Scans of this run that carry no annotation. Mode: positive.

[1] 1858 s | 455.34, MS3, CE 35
182.6108 (int. 7)
200.1197 (int. 9)
228.0636 (int. 25)
242.0104 (int. 5)
321.2629 (int. 3)
339.0462 (int. 5)
342.0107 (int. 12)
355.1247 (int. 3)
356.3326 (int. 100)
369.3277 (int. 15)
391.2060 (int. 4)
420.3918 (int. 9)
427.3190 (int. 31)
437.2263 (int. 25)
438.2880 (int. 42)

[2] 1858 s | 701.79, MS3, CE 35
355.3818 (int. 28)
454.3730 (int. 23)
455.8958 (int. 17)
474.0912 (int. 28)
587.6739 (int. 55)
593.1956 (int. 100)
615.9317 (int. 34)
620.8871 (int. 22)
625.7100 (int. 47)
633.7964 (int. 27)
639.5137 (int. 28)
644.6030 (int. 29)
658.4561 (int. 36)
664.9857 (int. 43)
668.4626 (int. 51)
672.7543 (int. 27)
680.5576 (int. 43)
684.3881 (int. 55)
686.4852 (int. 50)
687.1439 (int. 30)
688.5848 (int. 25)
690.3891 (int. 47)

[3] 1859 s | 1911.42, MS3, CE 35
784.2043 (int. 4)
1397.1230 (int. 10)
1654.6614 (int. 12)
1661.9365 (int. 13)
1733.0005 (int. 85)
1738.9163 (int. 19)
1794.5566 (int. 16)
1805.0894 (int. 10)
1833.6570 (int. 13)
1844.6345 (int. 5)
1847.6753 (int. 9)
1848.9150 (int. 5)
1856.1575 (int. 7)
1857.2998 (int. 7)
1869.3005 (int. 88)
1873.9526 (int. 10)
1876.7561 (int. 6)
1886.1448 (int. 22)
1890.0178 (int. 25)
1893.4556 (int. 24)
1902.0891 (int. 100)
1905.2937 (int. 5)

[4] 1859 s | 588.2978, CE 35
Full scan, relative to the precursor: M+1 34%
228.0532 (int. 4)
339.2205 (int. 4)
356.2814 (int. 39)
361.2593 (int. 20)
427.1836 (int. 6)
438.4684 (int. 4)
455.2726 (int. 100)
529.5564 (int. 4)
564.1520 (int. 4)
570.2457 (int. 12)
571.2054 (int. 15)
572.7979 (int. 3)
574.9476 (int. 7)
575.7055 (int. 3)
576.7703 (int. 14)
577.8051 (int. 6)
578.8666 (int. 12)

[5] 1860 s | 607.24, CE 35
357.2339 (int. 3)
361.2086 (int. 6)
374.2088 (int. 4)
375.1221 (int. 19)
446.1677 (int. 8)
473.0753 (int. 10)
474.1997 (int. 100)
561.3011 (int. 3)
566.8735 (int. 8)
579.2263 (int. 3)
580.2272 (int. 4)
585.8101 (int. 3)
587.7707 (int. 4)
588.3940 (int. 5)
589.4293 (int. 14)
590.4862 (int. 7)
593.4921 (int. 7)
594.6445 (int. 11)
595.8913 (int. 10)
596.8403 (int. 4)
599.1517 (int. 4)
599.8637 (int. 3)

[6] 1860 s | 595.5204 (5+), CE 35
531.2238 (int. 19)
546.6877 (int. 22)
552.5768 (int. 58)
556.0767 (int. 25)
560.0775 (int. 23)
574.4311 (int. 19)
575.1550 (int. 27)
577.7227 (int. 44)
579.0335 (int. 37)
581.5104 (int. 52)
582.3837 (int. 17)
584.7910 (int. 61)
586.6232 (int. 23)
711.2815 (int. 15)
1873.8964 (int. 23)
1887.6000 (int. 71)
1942.5721 (int. 100)
1977.6000 (int. 23)
1978.8500 (int. 88)
1988.6600 (int. 27)
1994.0613 (int. 23)
1996.5325 (int. 22)

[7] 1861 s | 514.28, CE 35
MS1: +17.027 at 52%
332.1048 (int. 19)
344.9886 (int. 12)
358.2947 (int. 15)
440.9614 (int. 23)
459.7769 (int. 43)
470.0647 (int. 45)
474.3975 (int. 18)
480.9297 (int. 19)
481.7137 (int. 41)
485.1942 (int. 25)
485.8024 (int. 26)
494.3423 (int. 16)
495.1883 (int. 26)
496.1198 (int. 34)
497.0424 (int. 50)
497.6996 (int. 23)
499.3953 (int. 26)
501.3989 (int. 34)
502.7269 (int. 100)
503.5441 (int. 14)
504.6132 (int. 58)
505.4056 (int. 40)

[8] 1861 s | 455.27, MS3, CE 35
200.1217 (int. 9)
228.0776 (int. 36)
242.0769 (int. 3)
324.2989 (int. 3)
326.9104 (int. 3)
342.1190 (int. 10)
356.2427 (int. 100)
369.3441 (int. 16)
410.0767 (int. 21)
419.6637 (int. 4)
427.2090 (int. 40)
429.4597 (int. 6)
437.3883 (int. 14)
438.3232 (int. 49)

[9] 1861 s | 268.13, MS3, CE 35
212.0784 (int. 100)
252.1819 (int. 6)

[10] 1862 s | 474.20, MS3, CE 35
228.1988 (int. 3)
324.2268 (int. 3)
340.4266 (int. 4)
375.0384 (int. 100)
387.2598 (int. 6)
398.1612 (int. 7)
439.0976 (int. 4)
446.2028 (int. 22)
456.3155 (int. 15)
457.2079 (int. 12)

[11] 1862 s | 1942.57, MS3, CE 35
1778.3523 (int. 3)
1809.8521 (int. 7)
1824.4709 (int. 6)
1842.2319 (int. 13)
1844.9365 (int. 4)
1857.6392 (int. 7)
1867.2839 (int. 13)
1871.5015 (int. 4)
1926.8625 (int. 7)
1927.4636 (int. 12)
1938.6372 (int. 100)

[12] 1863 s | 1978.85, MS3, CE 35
1928.8132 (int. 20)
1936.9773 (int. 15)
1940.9456 (int. 22)
1942.4973 (int. 22)
1951.1633 (int. 22)
1964.9307 (int. 4)
1968.8225 (int. 49)
1973.8066 (int. 100)

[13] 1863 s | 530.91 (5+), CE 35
436.5244 (int. 5)
499.1398 (int. 4)
504.8398 (int. 4)
508.1409 (int. 9)
581.6046 (int. 5)
596.7740 (int. 4)
606.2042 (int. 13)
625.8603 (int. 6)
626.8582 (int. 6)
630.4589 (int. 84)
631.4926 (int. 66)
633.8863 (int. 7)
634.7704 (int. 100)
769.3912 (int. 5)
774.8421 (int. 4)
803.0951 (int. 22)
803.8023 (int. 9)
1915.0402 (int. 4)
1917.6873 (int. 7)
1926.2981 (int. 12)
1932.6501 (int. 8)
1991.1544 (int. 18)

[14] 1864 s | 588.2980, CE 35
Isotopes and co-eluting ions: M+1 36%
228.1154 (int. 4)
339.2521 (int. 4)
343.3103 (int. 5)
356.2607 (int. 33)
361.2192 (int. 12)
427.3380 (int. 9)
455.1828 (int. 100)
517.3619 (int. 4)
547.5411 (int. 5)
558.1542 (int. 6)
565.2346 (int. 3)
570.4501 (int. 7)
571.2367 (int. 14)
572.9062 (int. 6)
574.2370 (int. 4)
576.3749 (int. 5)
577.0978 (int. 9)
577.7104 (int. 4)

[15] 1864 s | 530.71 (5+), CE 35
504.5800 (int. 5)
520.7075 (int. 4)
597.1008 (int. 5)
602.1028 (int. 9)
605.8876 (int. 10)
606.7264 (int. 5)
625.9622 (int. 7)
626.9035 (int. 5)
629.7827 (int. 6)
630.4786 (int. 77)
631.6306 (int. 42)
634.6701 (int. 100)
639.3280 (int. 4)
736.4236 (int. 5)
769.2786 (int. 4)
802.7627 (int. 9)
803.3751 (int. 25)
1954.7748 (int. 7)
1961.4788 (int. 17)
1962.4569 (int. 52)
1965.3932 (int. 14)
1985.9945 (int. 35)

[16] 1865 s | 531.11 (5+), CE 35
498.9515 (int. 6)
502.5106 (int. 6)
508.1795 (int. 5)
581.4933 (int. 4)
597.8325 (int. 4)
602.6512 (int. 4)
606.4219 (int. 12)
626.2428 (int. 9)
630.4529 (int. 84)
631.3846 (int. 56)
632.2050 (int. 11)
633.9880 (int. 14)
634.8477 (int. 100)
769.5023 (int. 7)
797.0211 (int. 4)
802.8380 (int. 6)
803.4709 (int. 24)
807.1171 (int. 4)
1935.5973 (int. 4)
1953.1434 (int. 8)
1984.2179 (int. 7)
1992.8505 (int. 6)

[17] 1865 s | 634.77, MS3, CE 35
291.9165 (int. 9)
292.6248 (int. 15)
435.4039 (int. 10)
443.4818 (int. 10)
498.4464 (int. 25)
499.2354 (int. 9)
538.9001 (int. 9)
582.4741 (int. 19)
587.7032 (int. 89)
596.3834 (int. 10)
597.5394 (int. 36)
598.1658 (int. 7)
602.2766 (int. 57)
603.5284 (int. 19)
606.9595 (int. 11)
608.2591 (int. 8)
609.5023 (int. 20)
617.7442 (int. 23)
622.1809 (int. 7)
623.4760 (int. 37)
624.2667 (int. 23)
626.1965 (int. 100)

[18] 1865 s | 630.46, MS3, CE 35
357.0297 (int. 14)
434.6135 (int. 19)
449.1050 (int. 19)
498.5620 (int. 19)
523.1458 (int. 28)
547.8528 (int. 21)
557.6928 (int. 32)
565.2632 (int. 25)
575.2984 (int. 46)
577.4366 (int. 33)
581.9449 (int. 35)
586.7691 (int. 16)
587.8093 (int. 100)
588.6506 (int. 35)
593.6809 (int. 24)
596.6505 (int. 35)
597.4753 (int. 72)
602.3959 (int. 18)
603.2833 (int. 36)
617.8887 (int. 54)
618.7670 (int. 59)
623.5860 (int. 65)

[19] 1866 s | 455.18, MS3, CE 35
199.9514 (int. 7)
228.1009 (int. 24)
338.5172 (int. 4)
342.0955 (int. 8)
356.2384 (int. 100)
369.1582 (int. 5)
409.3068 (int. 3)
410.1264 (int. 3)
419.6822 (int. 3)
421.2480 (int. 5)
427.2711 (int. 30)
437.1728 (int. 15)
438.3551 (int. 40)

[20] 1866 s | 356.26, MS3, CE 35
200.0706 (int. 8)
228.1422 (int. 13)
280.3904 (int. 15)
297.4627 (int. 8)
311.1767 (int. 7)
321.2305 (int. 43)
322.1420 (int. 24)
338.2367 (int. 100)
339.0591 (int. 62)

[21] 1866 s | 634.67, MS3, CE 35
507.8809 (int. 17)
534.6774 (int. 16)
538.1396 (int. 24)
543.3527 (int. 26)
575.2296 (int. 24)
577.3465 (int. 22)
578.0712 (int. 27)
581.1573 (int. 17)
587.3430 (int. 32)
593.8492 (int. 66)
597.4570 (int. 51)
602.5497 (int. 27)
604.9857 (int. 31)
608.5273 (int. 12)
610.2493 (int. 31)
611.6508 (int. 21)
614.9255 (int. 29)
617.6917 (int. 23)
618.5596 (int. 21)
623.3729 (int. 54)
625.8461 (int. 100)
626.9709 (int. 19)

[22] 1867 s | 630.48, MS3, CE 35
283.8560 (int. 10)
420.3516 (int. 13)
524.7245 (int. 17)
537.7809 (int. 29)
557.8580 (int. 16)
572.8484 (int. 40)
575.3380 (int. 55)
577.2575 (int. 73)
578.0162 (int. 9)
581.1866 (int. 38)
582.0148 (int. 34)
587.7179 (int. 13)
588.3328 (int. 29)
596.8207 (int. 25)
597.8063 (int. 30)
602.5978 (int. 100)
605.3471 (int. 50)
612.1407 (int. 48)
614.8972 (int. 35)
615.5427 (int. 19)
618.1902 (int. 14)
623.2161 (int. 46)

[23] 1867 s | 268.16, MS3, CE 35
212.0774 (int. 100)
252.1706 (int. 9)

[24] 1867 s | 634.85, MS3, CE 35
434.9083 (int. 7)
443.8682 (int. 9)
565.8530 (int. 8)
575.0286 (int. 29)
577.0684 (int. 8)
580.9822 (int. 35)
581.7584 (int. 23)
587.4573 (int. 9)
588.2036 (int. 10)
596.5916 (int. 10)
597.8894 (int. 7)
601.2431 (int. 26)
602.2406 (int. 16)
606.1187 (int. 7)
608.6171 (int. 8)
609.9097 (int. 28)
612.0463 (int. 14)
617.5941 (int. 17)
618.3745 (int. 13)
621.9319 (int. 19)
623.8423 (int. 20)
626.0643 (int. 100)

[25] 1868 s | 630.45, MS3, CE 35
386.7466 (int. 23)
389.7448 (int. 18)
434.5491 (int. 87)
484.3542 (int. 15)
498.7158 (int. 22)
569.4551 (int. 38)
570.0665 (int. 33)
574.1912 (int. 24)
575.4462 (int. 100)
577.2440 (int. 54)
588.9588 (int. 16)
594.8876 (int. 25)
596.5987 (int. 27)
597.6786 (int. 69)
602.3050 (int. 30)
605.2571 (int. 29)
608.5248 (int. 15)
611.5721 (int. 70)
612.2338 (int. 63)
615.3188 (int. 20)
619.0533 (int. 26)
621.3892 (int. 43)

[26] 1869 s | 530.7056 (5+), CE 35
436.4742 (int. 6)
504.6541 (int. 9)
520.4208 (int. 6)
596.5047 (int. 7)
602.3386 (int. 6)
606.2763 (int. 17)
623.6467 (int. 7)
626.0631 (int. 12)
627.2337 (int. 9)
630.4748 (int. 100)
631.5588 (int. 86)
634.4042 (int. 61)
635.0594 (int. 79)
736.4936 (int. 7)
774.8447 (int. 7)
803.2073 (int. 32)
804.0003 (int. 7)
806.5976 (int. 5)
1921.1600 (int. 19)
1926.4167 (int. 11)
1936.7733 (int. 9)
1960.1018 (int. 16)

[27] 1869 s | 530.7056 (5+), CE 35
504.6364 (int. 4)
581.4191 (int. 6)
596.6806 (int. 4)
602.3212 (int. 10)
606.2960 (int. 13)
626.1860 (int. 7)
627.3266 (int. 6)
630.4444 (int. 79)
631.5644 (int. 53)
634.0516 (int. 7)
634.8328 (int. 100)
769.4756 (int. 4)
774.9608 (int. 4)
803.0800 (int. 10)
803.7545 (int. 12)
1982.6643 (int. 8)
1985.9377 (int. 9)
1990.1019 (int. 8)
1992.4954 (int. 12)
1996.1830 (int. 24)
1997.3185 (int. 12)
1999.7872 (int. 14)

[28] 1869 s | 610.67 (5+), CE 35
498.0152 (int. 27)
563.3098 (int. 30)
566.9359 (int. 17)
568.1500 (int. 17)
583.1273 (int. 21)
583.7876 (int. 25)
589.9079 (int. 31)
593.3315 (int. 48)
596.6425 (int. 42)
597.9519 (int. 43)
600.1935 (int. 100)
601.6187 (int. 84)
695.9398 (int. 17)
698.0975 (int. 19)
702.8577 (int. 98)
707.1868 (int. 51)
724.6663 (int. 78)
728.5960 (int. 34)
729.2271 (int. 56)
734.9920 (int. 23)
1949.9847 (int. 19)
1996.6598 (int. 16)

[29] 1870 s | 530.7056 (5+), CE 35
436.4976 (int. 7)
443.0970 (int. 5)
502.2886 (int. 6)
504.5302 (int. 6)
507.8943 (int. 12)
601.8981 (int. 8)
602.8040 (int. 7)
606.4165 (int. 10)
623.4993 (int. 6)
625.9039 (int. 11)
630.4101 (int. 100)
631.4908 (int. 63)
634.1489 (int. 28)
634.7969 (int. 99)
654.1618 (int. 5)
769.5646 (int. 9)
797.2567 (int. 8)
803.0041 (int. 20)
803.6396 (int. 12)
1878.1886 (int. 7)
1906.4813 (int. 9)
1994.2137 (int. 6)

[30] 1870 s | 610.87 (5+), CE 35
497.8742 (int. 16)
563.2670 (int. 14)
583.6625 (int. 44)
589.9385 (int. 20)
593.5944 (int. 19)
594.5195 (int. 14)
596.7968 (int. 37)
597.9288 (int. 28)
598.7374 (int. 13)
600.2654 (int. 100)
601.9258 (int. 56)
669.4824 (int. 15)
698.4704 (int. 18)
702.3994 (int. 14)
703.0479 (int. 55)
704.2758 (int. 18)
707.2635 (int. 61)
719.8608 (int. 21)
724.1519 (int. 50)
724.8768 (int. 31)
728.6912 (int. 42)
729.5010 (int. 30)

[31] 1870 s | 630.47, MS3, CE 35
365.5497 (int. 11)
434.3796 (int. 15)
455.6415 (int. 6)
479.1320 (int. 14)
557.8344 (int. 12)
561.9387 (int. 13)
565.4710 (int. 26)
575.2187 (int. 7)
577.1136 (int. 30)
581.0987 (int. 32)
596.4559 (int. 6)
598.2548 (int. 55)
601.0856 (int. 100)
602.4532 (int. 60)
608.8211 (int. 27)
613.0108 (int. 13)
617.9858 (int. 28)
621.8572 (int. 35)

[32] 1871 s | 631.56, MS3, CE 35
523.5214 (int. 7)
538.7311 (int. 4)
544.9717 (int. 3)
570.3704 (int. 5)
581.3315 (int. 100)
589.2328 (int. 16)
596.2005 (int. 37)
597.0771 (int. 24)
597.8811 (int. 3)
603.0089 (int. 95)
605.8867 (int. 22)
606.9589 (int. 7)
608.3032 (int. 8)
618.5968 (int. 24)
621.9175 (int. 14)
622.9606 (int. 4)

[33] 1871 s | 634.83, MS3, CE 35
420.7457 (int. 24)
434.3387 (int. 18)
493.3375 (int. 12)
507.2031 (int. 12)
537.1186 (int. 30)
565.4112 (int. 29)
574.4966 (int. 36)
575.1758 (int. 16)
580.8007 (int. 15)
588.2808 (int. 32)
597.5875 (int. 27)
598.5970 (int. 18)
601.7350 (int. 32)
602.6152 (int. 32)
605.6285 (int. 37)
611.8680 (int. 38)
617.7615 (int. 50)
621.3891 (int. 23)
623.5005 (int. 20)
625.5748 (int. 100)
626.2722 (int. 93)
627.2196 (int. 12)

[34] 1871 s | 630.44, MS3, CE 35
284.3225 (int. 22)
356.3005 (int. 19)
434.6772 (int. 27)
435.3415 (int. 31)
475.1827 (int. 19)
531.6069 (int. 25)
537.1075 (int. 41)
565.1447 (int. 18)
565.8825 (int. 26)
569.8505 (int. 21)
573.2026 (int. 19)
575.3417 (int. 42)
588.5010 (int. 17)
597.0394 (int. 20)
599.7306 (int. 36)
603.2460 (int. 42)
605.4954 (int. 46)
611.7927 (int. 31)
612.6078 (int. 81)
617.8514 (int. 100)
619.3116 (int. 76)
621.4154 (int. 40)

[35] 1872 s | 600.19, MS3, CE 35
212.8653 (int. 8)
486.8947 (int. 4)
533.2060 (int. 5)
538.4908 (int. 11)
543.9799 (int. 4)
546.8634 (int. 22)
550.3094 (int. 27)
552.7092 (int. 59)
556.0572 (int. 13)
562.6137 (int. 19)
564.0443 (int. 15)
565.3137 (int. 15)
569.6088 (int. 24)
571.2806 (int. 5)
572.9454 (int. 17)
582.9847 (int. 38)
584.3359 (int. 25)
585.0567 (int. 18)
586.5625 (int. 7)
589.3964 (int. 69)
590.6059 (int. 100)
591.7485 (int. 17)

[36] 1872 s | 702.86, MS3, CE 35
637.5362 (int. 19)
638.1988 (int. 13)
638.9576 (int. 11)
640.5538 (int. 15)
642.9660 (int. 11)
643.6541 (int. 11)
647.7300 (int. 71)
648.3351 (int. 14)
657.3022 (int. 18)
662.4947 (int. 14)
667.2328 (int. 22)
670.9455 (int. 38)
677.1332 (int. 12)
680.0123 (int. 20)
681.4555 (int. 23)
684.4144 (int. 32)
686.9493 (int. 11)
688.0904 (int. 36)
690.1458 (int. 23)
691.9901 (int. 28)
693.7892 (int. 100)
694.5038 (int. 33)

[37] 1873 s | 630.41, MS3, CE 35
212.9370 (int. 23)
369.6368 (int. 21)
376.3096 (int. 20)
498.7394 (int. 25)
557.6063 (int. 36)
568.9734 (int. 49)
574.7770 (int. 54)
577.2883 (int. 30)
582.4150 (int. 21)
583.0997 (int. 18)
588.3514 (int. 100)
593.5387 (int. 67)
595.8563 (int. 16)
602.5519 (int. 85)
605.8092 (int. 26)
606.5410 (int. 47)
608.9450 (int. 33)
612.4363 (int. 22)
614.5561 (int. 22)
618.4109 (int. 36)
619.5085 (int. 46)
621.0200 (int. 51)

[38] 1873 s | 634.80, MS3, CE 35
424.4391 (int. 17)
434.8042 (int. 22)
498.4467 (int. 14)
527.7707 (int. 20)
538.8593 (int. 26)
543.7852 (int. 16)
565.5020 (int. 11)
570.6835 (int. 15)
586.0851 (int. 19)
587.8598 (int. 38)
588.4879 (int. 23)
596.4281 (int. 12)
605.6823 (int. 25)
609.6447 (int. 100)
612.2626 (int. 14)
614.3095 (int. 30)
615.2254 (int. 46)
622.4597 (int. 23)
623.4214 (int. 71)
624.3760 (int. 24)
626.2104 (int. 75)
626.8640 (int. 12)

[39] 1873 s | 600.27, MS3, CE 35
245.2007 (int. 9)
323.2338 (int. 8)
340.4581 (int. 4)
422.3849 (int. 8)
431.5076 (int. 5)
520.8760 (int. 21)
534.7956 (int. 27)
555.8390 (int. 6)
556.5127 (int. 39)
561.3190 (int. 3)
572.3752 (int. 60)
573.8853 (int. 26)
576.4283 (int. 31)
579.0273 (int. 31)
582.2824 (int. 75)
582.8884 (int. 32)
586.8311 (int. 53)
588.9349 (int. 29)
589.8670 (int. 84)
591.0275 (int. 100)
592.8927 (int. 21)

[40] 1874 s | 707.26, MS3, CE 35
426.5846 (int. 20)
641.4269 (int. 9)
643.0783 (int. 12)
651.9007 (int. 39)
653.2202 (int. 13)
658.9188 (int. 23)
661.8304 (int. 60)
668.3336 (int. 73)
669.2864 (int. 30)
671.1121 (int. 33)
673.4084 (int. 100)
674.5099 (int. 46)
679.6077 (int. 22)
681.4207 (int. 9)
684.1484 (int. 9)
687.7006 (int. 33)
690.2646 (int. 23)
694.5042 (int. 20)
695.9378 (int. 81)
696.5917 (int. 42)
698.2321 (int. 99)
699.0552 (int. 31)

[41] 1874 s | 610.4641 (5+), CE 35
563.2731 (int. 19)
566.7820 (int. 12)
580.4529 (int. 11)
583.4869 (int. 41)
587.3757 (int. 12)
589.9796 (int. 36)
593.0932 (int. 20)
596.8269 (int. 50)
598.0233 (int. 28)
599.1163 (int. 16)
600.3559 (int. 100)
601.4832 (int. 47)
702.8423 (int. 65)
703.7377 (int. 17)
707.1363 (int. 27)
720.0859 (int. 24)
724.5768 (int. 74)
728.8217 (int. 20)
729.4349 (int. 28)
1989.2416 (int. 12)
1991.1857 (int. 17)
1996.3571 (int. 70)

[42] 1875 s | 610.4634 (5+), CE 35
563.2611 (int. 41)
583.5377 (int. 45)
589.7982 (int. 26)
593.6518 (int. 25)
596.6204 (int. 41)
598.0805 (int. 50)
600.1168 (int. 100)
601.5241 (int. 53)
702.8834 (int. 72)
704.0748 (int. 16)
707.0251 (int. 33)
707.9327 (int. 16)
723.6008 (int. 19)
724.3961 (int. 49)
728.8224 (int. 71)
735.0187 (int. 21)
1894.5040 (int. 19)
1965.1375 (int. 21)
1974.9576 (int. 36)
1982.2438 (int. 23)
1987.7670 (int. 20)
1991.6940 (int. 19)

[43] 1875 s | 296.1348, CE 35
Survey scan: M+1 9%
164.0301 (int. 100)

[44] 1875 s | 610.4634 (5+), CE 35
497.9198 (int. 19)
563.2103 (int. 14)
583.4741 (int. 37)
589.8810 (int. 12)
593.5714 (int. 13)
594.4927 (int. 14)
596.9344 (int. 27)
598.2106 (int. 29)
600.2779 (int. 100)
601.7677 (int. 60)
603.6970 (int. 18)
698.0865 (int. 15)
702.6921 (int. 34)
703.4586 (int. 26)
707.1253 (int. 41)
707.8643 (int. 15)
715.9003 (int. 16)
724.5802 (int. 33)
725.3515 (int. 13)
729.0044 (int. 56)
735.0153 (int. 21)
1994.2885 (int. 17)

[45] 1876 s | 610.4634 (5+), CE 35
497.8558 (int. 19)
579.8809 (int. 18)
583.4784 (int. 38)
589.8557 (int. 36)
594.4955 (int. 30)
596.6916 (int. 54)
598.1256 (int. 38)
600.2719 (int. 100)
601.7269 (int. 64)
603.4472 (int. 14)
699.9572 (int. 16)
702.8344 (int. 59)
704.0328 (int. 17)
707.3074 (int. 80)
719.8756 (int. 19)
724.1668 (int. 30)
724.7776 (int. 33)
728.9708 (int. 75)
730.3325 (int. 15)
734.9567 (int. 18)
1917.3883 (int. 42)
1987.5623 (int. 20)

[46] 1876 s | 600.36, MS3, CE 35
180.1608 (int. 6)
456.5757 (int. 5)
540.2479 (int. 9)
548.7374 (int. 24)
576.1690 (int. 8)
584.7571 (int. 32)
589.3553 (int. 59)
590.9800 (int. 100)
592.2303 (int. 13)
593.2813 (int. 14)

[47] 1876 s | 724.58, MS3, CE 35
435.3434 (int. 4)
669.3383 (int. 15)
688.2367 (int. 52)
689.1976 (int. 30)
691.2184 (int. 28)
695.5334 (int. 52)
696.7726 (int. 28)
700.6325 (int. 15)
702.4152 (int. 23)
704.9304 (int. 41)
709.2256 (int. 12)
709.8603 (int. 27)
711.5851 (int. 34)
712.7325 (int. 23)
715.3913 (int. 100)
716.3181 (int. 13)

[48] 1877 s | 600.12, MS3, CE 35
358.3339 (int. 34)
365.4899 (int. 9)
547.3934 (int. 6)
552.1714 (int. 100)
552.7884 (int. 76)
555.9251 (int. 51)
556.6201 (int. 37)
576.2315 (int. 10)
577.6008 (int. 17)
580.7624 (int. 10)
589.8637 (int. 58)
591.1246 (int. 66)
593.2142 (int. 28)

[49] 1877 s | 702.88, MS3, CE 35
241.2953 (int. 4)
358.2598 (int. 14)
542.2498 (int. 61)
619.3414 (int. 75)
647.5176 (int. 63)
648.2685 (int. 44)
668.8146 (int. 28)
671.4402 (int. 55)
677.7863 (int. 43)
684.2079 (int. 100)
690.6440 (int. 5)

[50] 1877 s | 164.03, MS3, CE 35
66.7319 (int. 27)
94.1329 (int. 18)
149.1700 (int. 100)

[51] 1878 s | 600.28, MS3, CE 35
262.2344 (int. 4)
270.3024 (int. 7)
444.2781 (int. 6)
471.4107 (int. 9)
472.5714 (int. 6)
488.2831 (int. 4)
497.4627 (int. 74)
543.4897 (int. 15)
549.0164 (int. 71)
552.4497 (int. 28)
556.2822 (int. 68)
565.7928 (int. 6)
572.6358 (int. 56)
578.1216 (int. 56)
579.0110 (int. 16)
583.0118 (int. 40)
586.3912 (int. 100)
588.1996 (int. 44)
590.7266 (int. 65)
591.6732 (int. 30)
593.3465 (int. 41)

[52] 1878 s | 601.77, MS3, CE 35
358.1957 (int. 10)
383.8594 (int. 7)
416.0265 (int. 7)
426.9868 (int. 9)
551.4013 (int. 20)
560.7391 (int. 28)
577.3427 (int. 21)
579.2249 (int. 21)
581.2021 (int. 85)
583.8107 (int. 12)
584.5679 (int. 10)
590.9656 (int. 100)
592.7922 (int. 27)

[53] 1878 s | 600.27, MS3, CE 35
219.7029 (int. 7)
552.5515 (int. 100)
553.2013 (int. 47)
556.0596 (int. 22)
556.6650 (int. 16)
583.4788 (int. 32)
589.7683 (int. 36)
591.0645 (int. 41)
593.2043 (int. 34)

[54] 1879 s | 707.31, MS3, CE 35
340.5583 (int. 5)
358.1585 (int. 13)
376.0746 (int. 15)
641.3350 (int. 54)
648.0917 (int. 34)
660.0824 (int. 36)
671.3820 (int. 18)
672.9009 (int. 93)
673.5833 (int. 100)
674.2654 (int. 19)
675.4112 (int. 8)
682.0551 (int. 44)
686.0048 (int. 8)
686.9158 (int. 6)
687.9467 (int. 56)
691.5799 (int. 5)
693.6183 (int. 72)
694.8752 (int. 40)
695.9493 (int. 85)
697.9129 (int. 22)

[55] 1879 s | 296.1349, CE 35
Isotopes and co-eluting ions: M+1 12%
163.9990 (int. 100)

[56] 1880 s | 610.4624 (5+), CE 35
497.8592 (int. 51)
563.3185 (int. 43)
583.2823 (int. 46)
583.9337 (int. 33)
593.6746 (int. 22)
596.4927 (int. 23)
598.3228 (int. 35)
600.1017 (int. 100)
600.9313 (int. 26)
601.8177 (int. 69)
603.4462 (int. 25)
698.0415 (int. 23)
700.1570 (int. 23)
702.8753 (int. 72)
707.2523 (int. 36)
720.7169 (int. 26)
724.4571 (int. 64)
725.2736 (int. 21)
729.1097 (int. 22)
1906.8859 (int. 23)
1927.3245 (int. 19)
1942.0212 (int. 19)

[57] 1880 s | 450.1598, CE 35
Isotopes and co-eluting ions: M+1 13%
253.0640 (int. 4)
271.0170 (int. 100)
401.2920 (int. 3)
407.2564 (int. 4)
415.1192 (int. 3)
427.3648 (int. 3)
431.7739 (int. 10)
432.5073 (int. 20)
433.1856 (int. 8)
437.9834 (int. 13)
438.8752 (int. 18)
441.2485 (int. 7)
443.2757 (int. 5)

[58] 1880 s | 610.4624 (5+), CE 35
497.8161 (int. 50)
563.3011 (int. 44)
583.3601 (int. 71)
592.2377 (int. 45)
593.3466 (int. 27)
598.1462 (int. 37)
600.1772 (int. 95)
601.5836 (int. 68)
602.2195 (int. 29)
698.0756 (int. 38)
702.5527 (int. 42)
707.2925 (int. 91)
720.0115 (int. 29)
724.6522 (int. 82)
728.9945 (int. 100)
730.3329 (int. 26)
1933.4242 (int. 45)
1936.9196 (int. 23)
1951.2418 (int. 34)
1954.9808 (int. 27)
1963.3951 (int. 60)
1995.7489 (int. 53)

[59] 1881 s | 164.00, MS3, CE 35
93.8285 (int. 32)
95.7003 (int. 27)
121.0911 (int. 100)
135.0815 (int. 50)

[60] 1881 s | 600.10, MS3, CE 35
228.2099 (int. 4)
414.3002 (int. 7)
486.2278 (int. 5)
491.7097 (int. 25)
525.0972 (int. 21)
542.6831 (int. 14)
548.9942 (int. 34)
553.1442 (int. 74)
556.9980 (int. 37)
569.4761 (int. 24)
573.2314 (int. 18)
575.3522 (int. 36)
582.9172 (int. 12)
588.5206 (int. 3)
591.3442 (int. 100)
591.9725 (int. 40)
593.0317 (int. 11)

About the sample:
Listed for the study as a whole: food metagenome, blank sample
MS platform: LTQ-FT (Thermo Fisher Scientific)
Sample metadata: food: Bread; organism: food metagenome
Data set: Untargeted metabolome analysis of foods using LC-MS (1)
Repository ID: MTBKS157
